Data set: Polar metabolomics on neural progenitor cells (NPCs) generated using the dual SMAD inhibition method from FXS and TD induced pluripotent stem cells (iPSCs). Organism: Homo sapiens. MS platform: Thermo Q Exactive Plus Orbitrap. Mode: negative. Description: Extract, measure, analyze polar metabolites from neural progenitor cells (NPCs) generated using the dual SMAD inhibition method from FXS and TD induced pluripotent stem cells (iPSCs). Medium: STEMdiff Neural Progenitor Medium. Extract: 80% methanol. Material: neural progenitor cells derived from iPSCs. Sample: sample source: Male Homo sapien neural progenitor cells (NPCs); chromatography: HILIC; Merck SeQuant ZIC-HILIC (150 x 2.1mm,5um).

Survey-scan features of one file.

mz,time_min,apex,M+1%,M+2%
277.931,7.56,2.8e5,-,-
292.892,7.56,2.3e5,-,-
434.893,7.56,2.2e5,45,48
433.896,7.56,1.4e5,-,-
277.941,7.56,1.3e5,-,-
197.957,7.58,1.1e6,-,-
329.923,7.58,1.0e6,-,-
78.958,7.58,9.6e5,-,-
254.938,7.58,8.2e5,-,-
399.144,7.58,8.1e5,17,-
326.065,7.58,7.5e5,13,-
257.925,7.58,7.4e5,-,-
199.953,7.58,5.0e5,-,-
380.905,7.58,4.8e5,27,14
253.942,7.58,3.8e5,-,-
236.928,7.58,3.3e5,-,-
310.902,7.58,3.1e5,-,-
356.915,7.58,3.1e5,-,-
302.928,7.58,3.0e5,17,-
315.905,7.58,2.9e5,-,-
248.054,7.58,2.9e5,-,-
239.115,7.58,2.1e5,-,-
278.938,7.58,2.0e5,-,-
355.919,7.58,1.6e5,-,-
235.931,7.58,1.6e5,-,-
357.915,7.58,1.3e5,-,-
302.136,7.58,1.2e5,-,-
234.931,7.59,7.3e5,-,-
286.880,7.59,2.5e5,-,-
242.961,7.59,1.9e5,-,-
370.869,7.59,1.7e5,27,-
130.050,7.61,6.2e5,-,-
251.945,7.61,4.6e5,-,-
280.104,7.61,4.5e5,-,-
169.097,7.61,3.9e5,-,-
108.901,7.61,3.6e5,-,-
279.034,7.61,3.3e5,-,-
396.865,7.61,2.9e5,-,-
220.101,7.61,2.1e5,-,-
288.877,7.61,1.7e5,-,-
